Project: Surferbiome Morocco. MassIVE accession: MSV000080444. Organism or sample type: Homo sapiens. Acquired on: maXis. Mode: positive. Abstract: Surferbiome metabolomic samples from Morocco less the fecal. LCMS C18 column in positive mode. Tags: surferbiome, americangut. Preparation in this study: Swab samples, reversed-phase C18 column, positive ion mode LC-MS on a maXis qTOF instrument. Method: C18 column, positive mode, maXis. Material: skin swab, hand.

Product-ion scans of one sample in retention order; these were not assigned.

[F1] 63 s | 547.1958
mz,intensity
137.0309,11
168.8804,9
205.1210,11
227.1064,13
231.7552,10
233.0772,26
319.1005,10
337.1065,100
338.1136,33
363.2392,10

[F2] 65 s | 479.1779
mz,intensity
135.0832,53
145.0494,52
185.0836,89
194.0575,59
227.0935,55
281.1026,91
283.0968,58
297.0364,53
365.1353,100
366.1385,61

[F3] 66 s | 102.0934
mz,intensity
79.0199,31
88.0248,37
97.0316,7
102.0937,100

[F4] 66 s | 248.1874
mz,intensity
105.0332,56
111.0828,36
114.0942,100
114.1123,37
115.0820,35
124.0884,34
136.0785,89
137.0867,42
155.0715,45
229.2261,39

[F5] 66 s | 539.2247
mz,intensity
151.0741,16
223.0942,17
225.1146,77
323.0860,16
337.1060,100
338.1100,42
345.0751,17
365.1396,27
383.1440,17
435.1006,17

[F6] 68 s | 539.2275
mz,intensity
183.0423,11
191.0509,11
206.1014,9
225.1150,21
337.1068,100
338.1129,16
339.1118,19
357.0788,11
365.1345,15
453.0871,9

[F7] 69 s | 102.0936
mz,intensity
79.0199,20
84.9568,17
87.9994,24
88.0236,19
97.0281,18
100.0357,19
102.0943,100

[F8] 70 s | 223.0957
mz,intensity
162.0258,17
166.1302,16
172.1196,15
178.0558,15
184.0065,15
184.1062,16
187.1177,17
188.1769,16
198.7682,15
223.0950,100

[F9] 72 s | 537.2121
mz,intensity
145.0494,9
175.8664,9
205.0982,15
223.1159,9
225.1143,36
226.1118,8
337.1052,100
337.1748,8
338.1085,17
365.1328,11

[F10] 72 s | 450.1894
mz,intensity
138.1267,10
209.0685,9
213.0479,9
217.0824,10
227.0974,10
258.0725,12
291.0844,10
291.2036,10
299.7903,9
337.1075,100

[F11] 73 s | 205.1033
mz,intensity
111.0494,34
146.0617,32
151.0759,55
169.0907,38
175.0161,35
182.0729,36
186.0968,31
187.0980,100
188.0702,73
193.1034,39

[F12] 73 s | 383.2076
mz,intensity
153.1040,23
169.0251,21
181.0848,18
183.1009,100
223.0961,96
224.0482,18
225.1122,29
246.0995,17
325.0974,18
381.1284,25

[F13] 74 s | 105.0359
mz,intensity
88.0237,44
105.0377,100

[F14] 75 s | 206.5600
mz,intensity
81.0687,51
85.9787,53
105.0338,83
114.0906,52
117.0609,49
135.1227,52
151.0768,100
160.0433,56
174.0786,50
189.1171,56

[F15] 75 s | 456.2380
mz,intensity
105.0353,32
114.0946,81
163.0774,100
239.0380,26
255.0379,21
259.0541,23
261.0640,21
292.0865,19
295.2089,23
296.0577,24

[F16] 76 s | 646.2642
mz,intensity
149.0621,100
150.0655,11
233.2952,15
297.1259,10
315.1277,52
316.1302,20
332.1523,16
333.1593,12
336.0955,10
337.1080,39

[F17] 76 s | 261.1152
mz,intensity
144.1150,41
153.0992,41
171.0496,45
179.0069,41
207.1436,94
222.0575,41
227.0977,54
243.1182,52
255.2005,52
261.1120,100

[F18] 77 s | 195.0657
mz,intensity
98.0634,69
133.0886,96
135.1189,70
136.0809,78
137.0639,77
162.0511,100
164.0996,97
177.1102,77
184.0847,97
193.0481,80

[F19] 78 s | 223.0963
mz,intensity
97.0346,27
99.0837,25
161.1010,22
163.0369,22
164.0588,33
178.0930,22
178.1593,23
186.0885,22
207.1386,24
223.0985,100

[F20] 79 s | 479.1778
mz,intensity
115.0436,45
185.0840,31
209.0883,45
221.0866,41
227.0917,43
233.0824,36
263.0947,68
311.1083,28
365.1349,100
366.1316,40

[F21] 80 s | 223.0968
mz,intensity
93.0716,12
111.1185,13
119.0544,12
141.9586,16
157.0771,16
165.1326,14
183.0640,14
213.0915,15
218.0529,15
223.0967,100

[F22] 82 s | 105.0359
mz,intensity
105.0346,100
105.0516,18
105.0659,23
105.0801,14

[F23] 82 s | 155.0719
mz,intensity
86.0339,56
95.0504,72
108.0576,50
109.0641,53
123.0500,52
127.0757,77
137.0609,52
137.8676,50
139.0933,53
155.0688,100

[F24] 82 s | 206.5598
mz,intensity
105.0354,100
106.0380,43
123.0864,58
136.0786,42
141.0923,43
149.0993,41
151.1231,47
187.1073,42
195.0613,56
196.0787,53

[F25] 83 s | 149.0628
mz,intensity
87.1141,4
91.0595,4
96.8800,4
105.0349,24
106.0371,7
121.0297,4
125.0381,4
135.0556,4
137.0380,5
149.0625,100

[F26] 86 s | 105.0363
mz,intensity
95.0477,23
105.0355,100

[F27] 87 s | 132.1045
mz,intensity
85.9105,18
86.0987,27
87.1002,18
111.0243,13
113.0589,12
113.9654,15
115.0843,20
118.0416,20
132.1059,100

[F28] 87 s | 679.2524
mz,intensity
163.0752,9
253.9509,8
335.1487,7
337.1065,81
338.1083,23
339.1147,8
361.1136,7
365.1374,100
365.1867,7
366.1425,28

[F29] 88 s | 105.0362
mz,intensity
75.0029,3
83.9741,24
90.0211,36
105.0359,100

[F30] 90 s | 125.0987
mz,intensity
81.0741,30
84.9616,26
97.0660,8
107.0537,20
107.0866,25
108.0494,25
109.0642,29
125.0963,100

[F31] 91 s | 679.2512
mz,intensity
185.0867,4
311.1086,5
337.1061,58
338.1099,12
365.1372,100
366.1411,21
367.1480,6
385.1273,5
437.0354,5
475.2137,5

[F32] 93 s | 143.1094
mz,intensity
82.0741,19
98.0664,21
107.0905,36
108.0907,44
125.0604,18
125.0975,84
133.0993,20
134.0366,24
135.0488,20
143.1106,100

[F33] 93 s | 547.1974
mz,intensity
149.0577,8
225.0503,8
233.0779,13
283.1566,8
321.0781,8
337.1076,100
337.1547,15
338.1084,31
354.9827,7
432.0715,7

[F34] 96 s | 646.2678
mz,intensity
149.0625,100
150.0677,9
245.0685,9
251.0985,8
307.1176,9
315.1243,43
332.1538,10
333.1583,12
337.1047,34
491.0782,9

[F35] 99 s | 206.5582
mz,intensity
107.0495,100
147.0795,45
149.0654,45
151.0548,46
160.9920,47
162.0513,48
178.0905,48
187.0635,68
194.0577,51
196.0482,46

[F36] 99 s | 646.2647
mz,intensity
124.8692,9
149.0621,100
200.0456,9
219.0228,8
306.1057,8
315.1249,29
332.1547,17
337.1094,31
383.1328,10
468.0953,8

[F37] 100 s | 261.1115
mz,intensity
99.0442,79
123.0845,34
139.0746,40
146.0591,40
183.0372,39
207.1373,35
208.1413,49
227.1664,40
242.0902,72
261.1086,100

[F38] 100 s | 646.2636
mz,intensity
105.0339,9
149.0624,100
150.0642,14
189.0643,9
201.0336,8
253.0393,9
315.1260,29
317.1315,14
332.1482,11
337.1084,43

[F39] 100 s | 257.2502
mz,intensity
89.0599,46
103.0786,43
114.0672,46
115.0800,44
133.0969,44
139.1144,56
141.0979,51
163.0802,100
177.1156,42
216.2048,45

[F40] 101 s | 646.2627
mz,intensity
149.0622,100
150.0644,15
236.0509,10
303.1327,8
315.1258,53
316.1262,13
326.1197,9
332.1522,13
337.1070,20
408.0652,9

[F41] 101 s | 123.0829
mz,intensity
79.0200,28
92.1000,21
94.0445,23
105.0333,20
105.0699,32
107.0701,8
114.0374,3
123.0828,100

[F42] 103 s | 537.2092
mz,intensity
187.7861,5
195.0308,5
197.0821,9
225.1118,16
334.1012,5
337.1074,100
338.1104,14
365.1354,11
365.9342,5
369.0665,5

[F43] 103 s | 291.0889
mz,intensity
105.0373,31
111.0452,31
114.0961,36
123.0452,41
139.0412,100
184.0740,32
203.1331,33
227.0676,35
235.0777,30
291.0856,73

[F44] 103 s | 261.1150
mz,intensity
88.0405,53
127.0824,63
141.0908,55
153.0967,52
181.0926,51
189.0588,53
192.1076,56
199.0964,100
240.0409,56
243.1243,75

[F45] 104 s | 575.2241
mz,intensity
181.0953,31
195.0363,27
211.1085,35
263.0890,31
289.0741,28
337.1080,53
337.1675,31
339.1377,29
365.1393,100
366.1419,46

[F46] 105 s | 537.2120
mz,intensity
145.0529,7
150.0671,4
223.0953,10
225.1138,11
337.0488,9
337.1073,100
337.2190,5
338.1092,18
339.1093,5
365.1374,5

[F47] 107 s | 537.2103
mz,intensity
167.1054,4
185.1247,4
223.0967,11
224.1001,6
225.1147,12
277.1083,5
337.1063,100
338.1093,31
338.1649,5

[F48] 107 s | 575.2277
mz,intensity
149.0633,23
215.1015,24
241.0708,29
261.1099,35
290.1060,22
323.1330,23
337.1086,100
365.1349,54
415.6737,24
459.1544,24

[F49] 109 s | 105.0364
mz,intensity
97.9925,11
105.0347,100

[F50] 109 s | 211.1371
mz,intensity
81.0328,6
105.0370,51
107.0481,6
131.0910,6
147.0854,5
149.0623,100
150.0654,8
151.0767,10
167.0703,6
211.1401,9

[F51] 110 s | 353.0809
mz,intensity
105.0376,60
149.0606,57
181.0847,58
186.1457,55
315.1659,64
319.1860,53
333.1646,51
351.1790,55
351.2176,64
353.0765,100

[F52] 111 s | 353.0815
mz,intensity
95.0904,70
152.1146,76
163.0448,71
171.1062,67
196.0762,72
217.0535,71
319.1187,64
334.0907,71
351.1600,57
353.0833,100

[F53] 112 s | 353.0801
mz,intensity
170.0607,78
197.0154,74
206.0676,80
251.1050,74
256.1288,78
282.0909,75
334.2979,75
336.1066,82
337.1258,88
351.2141,100

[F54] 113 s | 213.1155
mz,intensity
105.0404,34
107.0548,37
135.0905,34
140.0533,49
149.0597,38
150.0654,59
167.0719,60
179.0390,34
197.1221,34
213.1181,100

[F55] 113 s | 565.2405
mz,intensity
96.0076,21
183.1046,29
231.1097,22
251.0911,25
251.1305,68
252.1362,23
337.1072,80
353.0732,25
365.1378,100
383.1430,22

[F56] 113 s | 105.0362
mz,intensity
99.5335,21
105.0361,100

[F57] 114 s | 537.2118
mz,intensity
131.0275,7
223.0944,10
225.1152,7
293.1035,10
337.1062,100
337.1862,7
338.1104,19
339.1120,9
347.1913,8
353.0814,8

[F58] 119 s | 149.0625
mz,intensity
77.9985,3
91.0576,3
105.0361,21
120.0913,3
121.0954,3
123.0806,4
131.1070,3
132.0053,3
136.0532,3
149.0624,100

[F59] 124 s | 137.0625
mz,intensity
81.0168,11
94.0427,11
99.0344,12
105.1108,13
113.0399,15
119.0849,10
122.0372,11
134.0642,13
137.0627,100

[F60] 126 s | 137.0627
mz,intensity
82.9698,18
89.0600,21
120.0434,16
121.0999,17
122.0390,44
127.8636,14
137.0632,100

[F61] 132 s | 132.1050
mz,intensity
86.0990,100
87.1030,29
99.0067,14
104.1288,14
105.0721,13
113.0611,11
113.9654,16
128.1559,12
132.1029,60

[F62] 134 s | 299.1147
mz,intensity
153.0946,88
185.0849,66
194.0580,89
209.0871,62
245.1171,65
259.0659,83
268.0718,100
277.0830,99
281.1435,62
299.1123,62

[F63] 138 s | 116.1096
mz,intensity
89.0806,6
99.0403,3
99.9762,3
108.1341,4
116.1100,100

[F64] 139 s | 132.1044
mz,intensity
83.0929,15
86.0968,53
110.0275,22
113.9633,18
128.9537,16
132.1031,100

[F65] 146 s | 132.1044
mz,intensity
84.9637,18
86.0994,59
87.0972,15
88.8893,4
105.0720,12
111.0243,15
113.0695,7
113.9802,14
132.1046,100

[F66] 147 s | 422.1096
mz,intensity
106.0304,30
109.0313,16
124.0413,40
125.0625,15
137.0255,21
237.0536,12
250.0719,35
268.0825,28
404.1044,43
422.1085,100

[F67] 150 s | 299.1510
mz,intensity
131.0550,35
149.0641,100
173.1003,49
191.1091,54
203.0704,86
245.1230,49
263.1292,33
297.1705,89
297.2252,34
299.1514,39

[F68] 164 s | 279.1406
mz,intensity
191.0867,37
205.1099,26
211.0777,41
213.0946,29
226.0903,30
233.1352,28
237.0925,34
243.1626,35
267.0872,32
279.1400,100

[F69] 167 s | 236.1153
mz,intensity
159.0678,100
160.0685,16
160.9928,15
173.0652,16
175.0748,14
201.1127,19
201.1324,15
217.1399,14
219.1047,39
219.1333,18

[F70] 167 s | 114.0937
mz,intensity
79.0554,6
85.8700,3
95.0873,13
97.0700,8
114.0940,100

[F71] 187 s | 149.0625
mz,intensity
105.0360,21
149.0625,100

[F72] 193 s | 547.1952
mz,intensity
233.0812,14
249.0427,5
335.1480,9
335.1855,9
336.1917,6
337.1076,100
337.1609,12
338.1133,12
338.1739,7
339.1434,9

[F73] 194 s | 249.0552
mz,intensity
102.0660,9
109.0995,9
145.1043,9
160.9937,9
189.0891,9
189.1341,8
197.0104,8
230.0689,9
233.1562,15
249.0549,100

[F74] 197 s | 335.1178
mz,intensity
105.0362,15
149.0626,26
150.0686,10
160.9939,10
207.0597,12
230.0732,100
231.0708,9
254.1063,12
267.0567,22
285.0673,20

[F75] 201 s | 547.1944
mz,intensity
179.0722,4
233.0823,19
234.0832,5
335.1804,4
337.1066,100
338.1099,21
339.1077,5

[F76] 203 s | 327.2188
mz,intensity
99.0818,58
118.0883,59
123.0804,60
125.0995,92
127.0774,64
143.1087,56
291.1993,54
309.2095,100
325.2000,66
327.2235,72

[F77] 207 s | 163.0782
mz,intensity
80.0605,21
105.0349,23
126.1049,20
136.9937,20
139.9852,29
143.0810,19
145.0231,24
145.0661,22
151.0546,23
163.0790,100

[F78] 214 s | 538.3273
mz,intensity
89.0623,49
133.0886,100
155.1062,31
177.1160,67
199.1271,32
221.1393,25
337.1072,42
501.3287,25
535.2889,25
538.3287,32

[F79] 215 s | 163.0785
mz,intensity
105.0348,98
118.0739,42
127.0981,23
135.1134,20
140.9327,14
145.1039,27
148.0574,33
152.0679,18
163.0775,100

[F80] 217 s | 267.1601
mz,intensity
109.0641,23
161.0960,23
174.0662,29
187.1015,23
189.1337,26
204.0719,24
206.0921,35
218.0911,23
249.1485,24
267.1581,100

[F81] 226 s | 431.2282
mz,intensity
151.1151,64
159.1142,56
171.1048,100
189.1163,55
197.1185,75
227.1285,82
287.1504,61
413.2135,68
429.2145,56
431.2342,50

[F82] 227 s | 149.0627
mz,intensity
105.0354,21
106.0379,2
107.0640,2
116.9728,1
122.0840,2
125.9310,2
139.8681,2
139.9904,2
142.0369,2
149.0623,100

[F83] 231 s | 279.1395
mz,intensity
105.0726,46
127.1182,29
204.1041,29
205.1068,27
207.1444,27
211.0795,28
233.1380,41
234.1398,41
263.1626,41
279.1425,100

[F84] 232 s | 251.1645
mz,intensity
85.0320,19
93.0742,16
105.0353,20
169.1286,17
204.1288,16
230.0910,19
233.1920,16
235.0686,20
249.1588,18
251.1654,100

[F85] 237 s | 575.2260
mz,intensity
89.0626,5
99.0462,5
133.0878,6
189.0917,5
245.1421,5
261.1121,41
335.1837,7
337.1072,100
338.1116,13
365.1385,24

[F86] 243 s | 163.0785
mz,intensity
105.0363,77
106.0399,8
163.0786,100

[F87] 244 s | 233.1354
mz,intensity
105.0354,12
117.0707,14
118.0740,12
191.0901,12
203.0887,13
204.0975,10
205.1061,18
217.1069,15
218.1106,12
233.1366,100

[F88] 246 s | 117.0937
mz,intensity
96.2141,100
117.0934,86

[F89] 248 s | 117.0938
mz,intensity
117.0739,100

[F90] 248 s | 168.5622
mz,intensity
98.9810,23
105.0363,100
123.0810,26
130.9797,25
141.0957,30
151.0802,24
155.0387,31
157.0528,35
161.9983,28
166.0614,57

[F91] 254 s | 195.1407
mz,intensity
95.0883,60
109.1057,66
149.1324,100
159.1231,58
162.0665,71
170.9873,58
171.0652,69
178.0932,58
182.0785,65
190.1291,71

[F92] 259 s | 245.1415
mz,intensity
97.1041,23
110.1089,14
125.0997,28
155.1130,14
189.1141,21
209.1294,14
211.1321,13
226.1882,17
229.1635,16
245.1428,100

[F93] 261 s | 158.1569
mz,intensity
88.0798,7
97.0662,4
102.0963,6
103.0989,6
106.9945,8
109.1100,6
135.9467,4
136.0464,9
141.0914,12
158.1574,100

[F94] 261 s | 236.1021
mz,intensity
77.0405,31
97.1053,38
99.0819,29
109.0685,29
125.0959,33
144.0508,30
159.1194,30
209.0517,48
227.0635,39
236.1034,100

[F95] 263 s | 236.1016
mz,intensity
86.0912,25
99.0799,26
115.0800,29
141.0886,32
149.1334,33
153.0206,32
189.1114,65
227.0603,40
229.0598,26
236.1006,100

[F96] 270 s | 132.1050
mz,intensity
76.0448,12
86.0993,88
96.9469,4
132.1054,100

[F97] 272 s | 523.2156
mz,intensity
121.0691,23
149.0678,16
183.1044,21
227.1344,17
290.2330,17
415.2319,17
463.1987,24
521.2341,16
521.3347,39
523.2143,100

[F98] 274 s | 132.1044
mz,intensity
86.0045,14
86.0992,60
113.9653,10
117.8710,18
132.1033,100

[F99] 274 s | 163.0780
mz,intensity
105.0354,77
106.0371,24
131.0481,11
134.0161,9
143.0577,9
144.1129,9
151.9456,4
163.0790,100

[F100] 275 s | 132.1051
mz,intensity
86.0101,3
86.0979,48
87.0697,2
87.1003,13
104.0133,6
105.0702,9
115.0759,11
127.1118,8
132.1045,100

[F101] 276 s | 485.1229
mz,intensity
99.0467,16
161.1014,18
227.1272,47
233.0810,14
245.1370,15
251.1382,15
261.1132,29
262.1140,17
469.2460,33
485.1219,100

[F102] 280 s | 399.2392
mz,intensity
113.0621,25
149.0607,20
175.1146,27
193.1238,32
210.1222,23
211.1347,65
227.1290,33
227.1667,21
379.2423,25
399.2382,100

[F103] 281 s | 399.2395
mz,intensity
101.0603,39
109.1047,32
111.0817,28
125.0975,46
147.1181,33
153.0921,32
211.1345,54
227.1303,39
370.1979,32
399.2354,100

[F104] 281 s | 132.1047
mz,intensity
86.0989,42
86.1125,13
87.0993,11
90.0569,11
118.0653,13
132.1037,100

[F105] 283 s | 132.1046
mz,intensity
74.9117,11
86.0994,30
105.0699,13
118.8636,14
132.1039,100

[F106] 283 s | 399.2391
mz,intensity
99.0501,32
133.1061,55
149.0597,39
163.1741,30
227.1266,50
239.0717,29
339.2022,30
349.2592,31
397.2235,32
399.2388,100

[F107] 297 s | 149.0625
mz,intensity
76.9609,3
79.0059,2
105.0366,16
106.0369,3
120.0651,3
120.0869,3
128.0209,3
136.9101,3
141.0649,2
149.0624,100

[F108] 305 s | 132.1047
mz,intensity
86.0984,42
113.0674,9
114.9692,6
132.1038,100

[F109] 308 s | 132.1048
mz,intensity
86.0981,97
132.1043,100

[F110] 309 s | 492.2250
mz,intensity
105.0340,15
117.0923,30
149.0259,22
149.0625,58
163.0789,100
164.0808,16
193.0912,18
237.0784,12
341.1089,12
369.1393,13

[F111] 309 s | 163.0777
mz,intensity
85.0340,11
97.9750,10
105.0366,62
139.9835,7
145.1048,10
163.0795,100

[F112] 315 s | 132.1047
mz,intensity
86.1003,76
113.9697,13
128.9606,4
132.1047,100

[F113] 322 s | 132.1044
mz,intensity
77.9564,26
86.0983,82
105.0497,29
113.0590,30
132.1046,100

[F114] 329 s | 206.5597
mz,intensity
105.0341,100
106.0414,18
119.0891,18
143.1242,17
160.9944,36
161.1393,17
179.0035,28
195.0518,53
197.0147,78
198.0193,16

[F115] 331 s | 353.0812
mz,intensity
85.0650,11
101.0584,10
151.1183,11
170.0943,12
177.1315,11
235.1174,12
275.2155,12
342.6870,12
351.2172,11
353.0797,100

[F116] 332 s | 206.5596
mz,intensity
101.0604,14
105.0365,100
123.0853,15
160.9939,45
179.0045,21
186.0481,17
186.1728,16
195.0497,57
197.0171,43
204.0578,52

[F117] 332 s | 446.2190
mz,intensity
86.1010,8
106.0442,6
130.1605,8
132.1049,100
149.0635,26
201.1492,7
301.1655,5
351.2250,6
407.3215,6
427.2654,18

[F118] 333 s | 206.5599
mz,intensity
105.0353,100
106.0380,21
149.1043,13
160.9912,31
165.1685,14
167.0720,13
195.0489,36
197.0135,14
199.0516,14
204.0550,17
